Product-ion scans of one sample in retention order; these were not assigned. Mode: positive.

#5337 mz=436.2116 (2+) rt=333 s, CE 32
70.066(33)
72.081(79)
84.045(41)
84.081(34)
86.097(30)
100.076(14)
102.055(23)
110.072(91)
127.087(16)
129.103(32)
201.125(18)
209.055(17)
209.133(23)
225.173(13)
311.182(13)
371.200(30)
386.191(13)
436.217(100)

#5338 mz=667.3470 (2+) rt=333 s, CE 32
101.071(9)
110.072(100)
129.102(55)
136.076(24)
209.140(10)
237.126(20)
266.161(8)
605.797(14)
613.707(16)
613.911(10)
614.296(11)
625.322(10)
640.328(12)
649.320(9)
657.830(16)
658.330(59)
658.831(30)
667.338(46)

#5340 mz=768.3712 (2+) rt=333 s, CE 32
110.071(41)
138.066(3)
164.118(11)
209.140(23)
237.135(13)
253.093(4)
334.150(4)
352.161(4)
462.246(3)
590.341(6)
694.318(3)
704.325(5)
759.373(6)
759.863(5)
768.375(100)
842.427(6)
1299.606(6)
1300.592(3)

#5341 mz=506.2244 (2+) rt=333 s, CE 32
72.081(13)
84.044(9)
84.081(10)
86.096(10)
110.072(18)
129.103(17)
147.077(11)
338.654(19)
347.166(72)
347.665(16)
368.177(49)
368.675(14)
377.180(12)
432.697(12)
441.703(19)
497.217(14)
497.715(17)
506.224(100)

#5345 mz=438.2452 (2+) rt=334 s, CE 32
70.029(10)
72.081(36)
84.045(24)
84.080(19)
86.097(15)
88.039(31)
90.055(11)
105.066(43)
110.071(100)
129.102(42)
133.061(22)
181.061(14)
189.123(9)
216.097(33)
432.206(12)
472.274(10)
660.383(12)
687.361(15)

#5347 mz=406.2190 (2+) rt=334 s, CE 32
60.045(7)
72.081(12)
84.081(8)
86.097(26)
87.055(10)
88.040(9)
110.071(100)
130.065(9)
164.118(7)
201.124(12)
209.140(17)
237.134(12)
253.094(7)
334.152(10)
352.162(13)
402.194(9)
402.444(8)
465.241(8)

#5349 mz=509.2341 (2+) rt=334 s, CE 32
72.081(16)
84.045(11)
86.097(13)
87.056(14)
110.072(20)
129.103(8)
186.124(11)
371.183(11)
444.711(15)
482.193(10)
490.707(9)
491.200(26)
491.700(12)
500.217(11)
500.718(9)
509.232(100)
677.360(10)
719.377(8)

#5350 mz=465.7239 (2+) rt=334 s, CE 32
72.081(5)
84.044(5)
84.081(5)
86.097(6)
110.072(100)
138.067(5)
164.119(8)
209.140(31)
236.150(5)
237.135(29)
253.093(5)
290.161(6)
322.114(5)
334.151(27)
350.110(5)
352.162(34)
437.251(12)
465.724(6)

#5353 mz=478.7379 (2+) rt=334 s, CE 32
70.065(35)
72.081(100)
84.045(22)
84.081(24)
86.096(33)
88.039(45)
110.072(77)
129.103(22)
168.113(26)
186.124(52)
187.108(46)
201.124(29)
253.092(31)
435.222(61)
470.229(26)
478.742(29)
643.303(31)
661.310(25)

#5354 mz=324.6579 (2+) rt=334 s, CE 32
56.050(30)
74.060(100)
84.045(67)
84.081(27)
86.096(32)
110.097(49)
155.118(16)
173.129(15)
203.102(35)
266.150(17)
267.135(24)
271.646(23)
280.649(48)
281.150(18)
284.159(26)
286.211(25)
324.660(29)
415.257(27)

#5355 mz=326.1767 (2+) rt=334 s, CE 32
56.050(11)
70.065(44)
74.060(13)
84.044(60)
84.081(6)
86.097(10)
100.075(7)
110.072(100)
132.081(13)
143.082(8)
171.077(7)
187.108(58)
251.150(9)
280.113(14)
320.174(9)
338.185(15)
351.699(7)
524.288(15)

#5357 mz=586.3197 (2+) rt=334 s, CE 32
84.045(7)
84.081(24)
86.096(8)
102.055(5)
110.071(13)
129.102(62)
130.050(8)
147.077(9)
186.122(13)
234.109(10)
240.135(10)
419.223(5)
490.265(9)
565.297(4)
583.309(7)
586.319(100)
589.344(6)
682.376(5)

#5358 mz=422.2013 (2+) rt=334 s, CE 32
70.065(70)
72.081(14)
84.045(11)
84.081(17)
86.096(12)
87.056(23)
88.040(9)
110.071(100)
111.075(7)
120.081(13)
129.102(13)
185.055(15)
229.156(22)
253.094(11)
357.665(14)
413.202(7)
614.320(14)
615.243(9)

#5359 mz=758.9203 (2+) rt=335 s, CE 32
110.072(100)
126.055(78)
129.102(45)
132.103(26)
138.055(68)
144.066(75)
186.077(64)
201.124(73)
204.087(60)
229.118(21)
243.136(18)
274.091(26)
314.085(30)
414.198(18)
686.346(22)
840.439(24)
846.112(29)
859.429(19)

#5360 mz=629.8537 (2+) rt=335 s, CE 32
101.071(26)
110.072(100)
129.102(52)
130.050(34)
136.075(30)
147.077(38)
173.129(12)
187.144(16)
195.085(12)
201.122(26)
261.122(12)
609.283(23)
609.529(27)
621.317(17)
681.642(32)
681.949(21)
729.642(16)
729.977(12)

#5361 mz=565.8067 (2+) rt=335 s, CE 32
84.045(11)
84.081(35)
110.071(11)
110.096(12)
129.102(100)
130.050(13)
147.077(17)
155.118(10)
185.092(14)
186.124(23)
229.118(12)
234.109(17)
490.263(15)
521.799(59)
522.298(25)
543.812(77)
544.313(39)
589.333(15)

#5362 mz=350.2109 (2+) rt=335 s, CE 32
70.065(100)
72.081(40)
84.045(63)
84.081(15)
86.097(12)
101.071(20)
102.055(21)
130.050(85)
147.077(88)
234.109(14)
239.150(94)
254.173(12)
256.177(78)
341.271(12)
369.261(50)
525.349(12)
535.327(20)
553.349(38)

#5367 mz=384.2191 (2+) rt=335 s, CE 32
69.070(11)
72.080(14)
84.082(9)
86.096(31)
87.056(16)
88.040(11)
110.071(100)
130.064(12)
171.271(10)
209.141(29)
215.755(10)
253.095(11)
302.809(12)
334.158(20)
352.169(16)
380.432(15)
420.573(10)

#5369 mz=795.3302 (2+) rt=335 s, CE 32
110.071(100)
129.103(30)
131.119(15)
209.139(18)
242.151(17)
334.095(20)
536.197(14)
714.353(14)
755.713(18)
772.814(26)
773.314(25)
785.403(12)
786.340(37)
786.844(14)
788.744(17)
789.072(24)
1071.031(20)
1071.541(20)

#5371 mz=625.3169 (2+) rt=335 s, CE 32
101.071(35)
110.072(100)
128.070(35)
129.102(31)
130.051(28)
130.087(25)
147.076(34)
201.124(49)
213.124(22)
225.126(21)
234.109(22)
291.156(21)
532.275(50)
598.307(24)
625.323(44)
746.362(30)
959.481(93)
960.485(30)

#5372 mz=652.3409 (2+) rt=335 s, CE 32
101.071(11)
110.072(100)
129.103(13)
136.076(34)
187.072(11)
204.098(9)
209.140(16)
237.126(31)
402.177(16)
625.317(9)
630.030(9)
630.281(13)
630.533(9)
763.667(10)
764.002(10)
839.703(9)
840.036(10)
840.371(8)

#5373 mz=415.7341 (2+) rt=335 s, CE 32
72.081(67)
84.044(49)
84.081(24)
86.096(100)
102.055(25)
110.072(21)
129.102(58)
147.113(28)
185.164(22)
226.119(18)
231.098(19)
241.083(22)
244.129(18)
261.156(62)
354.166(26)
360.224(67)
459.293(37)
572.376(20)

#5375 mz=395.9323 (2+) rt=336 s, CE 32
72.081(43)
84.045(13)
84.081(29)
86.097(24)
87.055(11)
88.040(9)
110.072(80)
120.081(100)
127.088(11)
129.103(15)
136.076(19)
186.124(18)
267.132(30)
277.111(12)
312.167(14)
378.685(12)
384.181(9)
436.201(13)

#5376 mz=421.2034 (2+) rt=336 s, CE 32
60.045(19)
70.065(16)
72.081(25)
84.044(56)
84.081(28)
86.096(42)
101.071(19)
105.067(18)
110.071(100)
120.081(81)
129.067(14)
129.102(43)
132.102(12)
216.099(17)
231.112(45)
263.641(13)
385.699(16)
493.241(12)

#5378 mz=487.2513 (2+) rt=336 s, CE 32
72.081(34)
87.055(7)
88.040(7)
110.072(7)
127.087(8)
141.102(16)
144.393(6)
169.098(12)
186.124(100)
201.126(7)
214.119(28)
229.121(9)
302.811(6)
532.276(13)
661.306(19)
760.381(44)
761.388(12)
768.099(6)

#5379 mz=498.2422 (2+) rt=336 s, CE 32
70.065(11)
72.081(100)
84.045(56)
84.081(25)
86.097(88)
101.071(22)
102.055(30)
110.072(60)
129.102(32)
130.050(23)
147.077(20)
185.165(37)
213.159(12)
498.241(22)
524.266(16)
524.598(16)
557.621(13)
564.032(15)

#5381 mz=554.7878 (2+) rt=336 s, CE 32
84.045(37)
84.081(31)
86.096(25)
101.071(13)
102.055(18)
110.071(61)
119.049(10)
129.102(45)
130.049(18)
136.076(100)
147.076(15)
185.165(10)
193.099(9)
221.094(21)
240.135(12)
361.215(11)
496.718(13)
760.397(10)

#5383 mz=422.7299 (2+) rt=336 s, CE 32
70.065(5)
72.081(51)
87.055(5)
88.039(15)
127.087(15)
141.102(19)
169.097(19)
186.124(100)
201.123(10)
214.118(27)
229.119(9)
239.151(5)
274.187(7)
287.135(9)
403.230(21)
532.273(17)
631.342(41)
632.346(8)

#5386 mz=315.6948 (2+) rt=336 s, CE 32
72.081(17)
84.045(30)
84.081(42)
86.097(90)
102.055(21)
129.068(21)
129.102(100)
132.102(19)
196.145(38)
197.128(61)
224.140(15)
240.134(36)
260.197(20)
301.060(10)
306.689(65)
307.189(21)
371.230(18)
389.242(12)

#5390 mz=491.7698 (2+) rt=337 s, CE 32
84.081(9)
86.096(33)
87.055(11)
88.039(11)
110.071(60)
120.065(10)
129.102(21)
141.102(9)
183.113(9)
201.123(100)
229.118(17)
266.161(16)
319.197(11)
343.161(8)
377.714(10)
432.242(11)
456.257(9)
491.769(65)

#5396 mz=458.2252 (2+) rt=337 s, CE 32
70.065(17)
72.081(52)
84.045(38)
84.081(43)
86.097(23)
88.039(26)
101.071(15)
102.055(21)
110.072(100)
114.055(16)
128.071(17)
129.102(67)
159.077(27)
240.132(18)
243.101(21)
271.095(24)
328.116(21)
458.219(65)

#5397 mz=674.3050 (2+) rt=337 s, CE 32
101.071(27)
110.072(52)
129.103(36)
133.061(20)
185.166(32)
193.081(26)
216.098(20)
231.098(52)
241.081(35)
259.093(100)
270.108(20)
327.129(21)
354.168(45)
372.178(83)
443.236(20)
453.232(24)
471.249(51)
542.281(35)

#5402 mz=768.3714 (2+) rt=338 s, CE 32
110.072(44)
129.103(7)
136.076(6)
164.119(6)
201.123(5)
209.138(15)
237.135(10)
302.778(4)
334.153(4)
352.168(4)
590.337(5)
704.321(5)
750.388(4)
759.359(5)
759.850(6)
768.371(100)
842.426(6)
1299.623(6)

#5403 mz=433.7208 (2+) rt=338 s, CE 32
72.081(6)
86.096(6)
88.039(3)
110.071(8)
141.103(3)
175.119(2)
186.124(11)
201.124(18)
214.118(6)
369.200(19)
369.698(5)
403.229(2)
421.719(3)
425.207(2)
433.721(100)
536.745(13)
715.405(2)
844.443(5)

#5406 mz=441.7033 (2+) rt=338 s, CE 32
70.065(8)
72.081(11)
110.072(9)
186.124(12)
214.120(5)
226.595(9)
338.160(6)
338.653(15)
339.150(7)
347.166(64)
347.663(23)
368.177(37)
368.676(18)
377.182(66)
377.684(16)
432.700(9)
433.192(10)
441.703(100)

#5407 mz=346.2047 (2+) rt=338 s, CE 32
84.081(100)
85.029(9)
110.071(14)
129.102(7)
156.077(21)
195.088(5)
213.098(12)
315.195(8)
319.683(15)
328.686(35)
329.189(11)
337.199(21)
337.693(29)
338.193(8)
341.197(9)
527.284(12)
545.297(17)
563.308(5)

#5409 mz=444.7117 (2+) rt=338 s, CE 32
72.081(13)
84.045(14)
84.081(16)
86.096(8)
87.055(10)
88.040(15)
110.072(40)
129.102(13)
133.061(7)
371.183(13)
380.190(29)
380.691(9)
434.712(14)
435.694(9)
436.207(11)
444.711(100)
677.357(9)
719.375(6)

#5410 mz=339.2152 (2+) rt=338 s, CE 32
84.081(65)
86.097(11)
110.072(15)
156.078(11)
256.185(15)
257.193(20)
265.192(15)
278.688(21)
279.189(47)
279.691(11)
287.702(17)
288.198(15)
307.698(13)
310.706(64)
311.205(21)
330.212(14)
336.253(34)
339.218(100)

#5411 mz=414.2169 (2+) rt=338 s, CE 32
70.065(22)
72.081(100)
84.045(28)
86.096(24)
88.039(77)
110.072(37)
120.081(20)
168.114(26)
169.097(19)
186.123(20)
187.107(45)
201.124(22)
370.701(67)
371.204(21)
403.233(36)
405.707(18)
514.267(22)
532.271(33)

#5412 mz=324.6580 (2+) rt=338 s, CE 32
56.049(23)
74.060(100)
84.045(80)
84.081(55)
86.096(39)
110.072(23)
110.096(39)
140.070(15)
155.118(17)
203.103(33)
231.096(15)
267.132(26)
271.643(24)
280.651(51)
284.162(21)
286.214(25)
324.662(19)
415.255(30)

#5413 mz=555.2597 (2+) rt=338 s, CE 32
84.045(54)
84.081(37)
86.097(50)
101.071(21)
102.055(13)
110.072(100)
120.080(14)
129.102(48)
130.050(16)
136.076(60)
147.077(14)
156.077(11)
185.166(10)
201.125(15)
239.151(10)
240.136(9)
539.963(10)
555.263(27)

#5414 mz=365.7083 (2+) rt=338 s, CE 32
70.065(75)
72.081(100)
84.081(14)
110.072(24)
112.087(10)
129.139(9)
146.096(9)
156.076(9)
171.149(44)
199.145(10)
201.124(13)
229.157(9)
233.128(38)
335.168(10)
403.231(20)
501.205(24)
532.272(39)
631.346(9)

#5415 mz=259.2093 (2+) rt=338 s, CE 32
58.066(25)
81.070(8)
84.045(10)
84.081(27)
85.028(12)
112.113(42)
127.051(15)
164.900(19)
183.913(13)
202.912(8)
213.167(9)
213.923(7)
218.871(26)
222.170(7)
250.697(100)
251.198(24)
259.212(83)
389.279(22)

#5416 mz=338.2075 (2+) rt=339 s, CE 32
72.081(50)
84.044(22)
84.081(100)
86.097(59)
87.055(51)
88.039(41)
110.071(77)
129.101(26)
133.061(73)
156.077(35)
192.032(40)
201.124(28)
231.095(19)
256.185(21)
259.092(22)
264.181(19)
278.181(51)
338.206(96)

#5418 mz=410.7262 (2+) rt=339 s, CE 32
72.081(11)
84.045(20)
84.081(29)
102.055(16)
110.071(24)
129.102(15)
130.050(11)
148.061(7)
167.093(8)
186.125(5)
195.088(12)
276.156(5)
297.185(5)
315.196(6)
393.209(5)
401.725(14)
410.727(100)
527.292(6)

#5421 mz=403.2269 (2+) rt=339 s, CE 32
70.066(6)
72.081(10)
84.044(5)
84.081(15)
86.096(8)
87.055(4)
88.040(9)
110.072(17)
129.103(11)
156.077(6)
175.120(7)
239.150(9)
256.179(4)
274.187(17)
287.138(6)
368.190(4)
394.718(6)
403.231(100)

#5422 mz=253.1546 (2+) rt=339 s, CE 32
84.960(14)
92.901(7)
98.985(13)
110.072(9)
120.081(100)
136.076(32)
208.095(19)
208.979(10)
235.145(10)
238.945(13)
244.150(16)
253.158(17)

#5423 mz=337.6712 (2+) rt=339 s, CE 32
70.065(16)
72.081(24)
84.044(26)
84.081(65)
86.096(37)
88.039(23)
110.071(100)
129.103(23)
133.060(29)
156.077(51)
192.035(29)
201.124(22)
218.871(28)
259.092(20)
322.913(16)
328.195(27)
353.241(16)
518.318(24)

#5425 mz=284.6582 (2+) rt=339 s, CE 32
86.096(100)
87.099(5)
110.071(38)
138.053(5)
156.077(78)
188.069(27)
269.162(9)
284.659(4)
455.225(30)
456.231(5)

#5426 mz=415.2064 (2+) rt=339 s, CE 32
72.081(100)
84.044(24)
84.081(47)
88.039(40)
110.072(46)
118.087(24)
120.081(46)
129.103(94)
209.091(32)
214.082(20)
239.150(36)
240.132(34)
242.076(38)
268.131(22)
313.152(38)
471.254(22)
472.240(27)
489.268(23)

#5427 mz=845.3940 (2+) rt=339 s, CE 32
120.081(10)
129.102(4)
216.098(6)
231.113(8)
235.118(7)
249.126(10)
259.108(5)
277.118(4)
319.141(8)
345.155(4)
755.342(4)
817.392(4)
836.383(14)
836.882(11)
837.389(4)
845.405(100)
1051.503(9)
1052.507(4)

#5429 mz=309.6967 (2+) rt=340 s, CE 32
84.081(26)
86.096(56)
110.072(23)
130.050(18)
130.087(18)
136.076(41)
147.076(43)
156.077(9)
210.114(8)
225.116(12)
256.186(100)
256.687(25)
287.702(70)
288.204(24)
291.161(23)
334.236(28)
419.327(9)
489.298(10)

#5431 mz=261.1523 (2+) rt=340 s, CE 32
84.044(17)
84.080(19)
86.096(45)
110.070(13)
129.102(43)
132.102(58)
147.112(12)
177.632(38)
198.113(14)
206.140(19)
209.091(15)
215.145(12)
226.115(10)
229.143(12)
238.150(100)
238.647(14)
244.122(17)
252.204(12)

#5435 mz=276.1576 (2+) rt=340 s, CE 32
50.295(7)
84.081(18)
86.096(19)
110.072(14)
129.103(6)
132.102(8)
133.101(7)
177.631(13)
212.127(18)
218.867(8)
230.139(100)
244.149(13)
253.155(70)
253.657(17)
258.134(24)

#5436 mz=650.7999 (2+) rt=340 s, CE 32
101.071(24)
110.071(100)
126.055(8)
129.102(26)
132.101(17)
138.056(8)
156.077(8)
183.113(7)
185.165(10)
187.144(9)
197.130(16)
201.124(44)
229.119(11)
243.136(11)
343.157(7)
650.803(36)
755.871(20)
756.367(7)

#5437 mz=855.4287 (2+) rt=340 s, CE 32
129.103(23)
187.144(33)
197.129(40)
215.140(31)
216.099(16)
310.213(18)
625.781(14)
683.304(23)
684.331(14)
691.816(100)
692.311(54)
748.365(19)
789.416(20)
789.900(15)
846.919(36)
847.412(28)
1382.626(28)
1383.603(15)

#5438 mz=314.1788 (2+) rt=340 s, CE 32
83.060(9)
84.044(10)
84.081(16)
91.054(10)
95.060(23)
110.071(50)
159.049(7)
260.173(10)
266.013(8)
269.182(95)
269.684(38)
282.054(26)
284.032(7)
292.184(70)
292.686(21)
300.062(100)
301.062(15)
314.181(20)

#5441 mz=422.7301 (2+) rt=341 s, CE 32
60.045(27)
70.065(16)
72.081(41)
84.045(17)
105.066(18)
110.072(54)
120.081(100)
136.077(13)
169.097(14)
186.124(62)
214.119(18)
216.097(13)
231.112(37)
400.200(14)
403.229(15)
477.730(18)
532.273(14)
631.345(32)

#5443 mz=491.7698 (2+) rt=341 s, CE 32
70.065(15)
72.081(60)
110.071(19)
141.102(19)
169.097(21)
186.124(100)
214.118(38)
239.151(25)
362.190(22)
378.211(20)
403.229(17)
426.713(84)
427.214(31)
450.196(39)
482.724(34)
483.222(18)
532.274(56)
959.483(20)

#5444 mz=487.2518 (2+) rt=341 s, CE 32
70.066(10)
72.081(46)
84.044(27)
84.081(16)
86.096(15)
88.039(15)
110.071(38)
127.087(12)
129.102(17)
141.103(17)
169.098(18)
186.124(100)
201.124(20)
214.118(32)
532.280(20)
661.315(24)
760.380(55)
761.386(17)

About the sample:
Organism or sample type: Homo sapiens
Instrument: Thermo Q Exactive HF-X Orbitrap
Study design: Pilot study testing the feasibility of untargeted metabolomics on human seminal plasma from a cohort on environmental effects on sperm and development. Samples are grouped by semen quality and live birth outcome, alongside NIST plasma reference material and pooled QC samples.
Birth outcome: Not-live birth
Clinical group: low semen quality
Material: seminal plasma
This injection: seminal quality: LSQ
Data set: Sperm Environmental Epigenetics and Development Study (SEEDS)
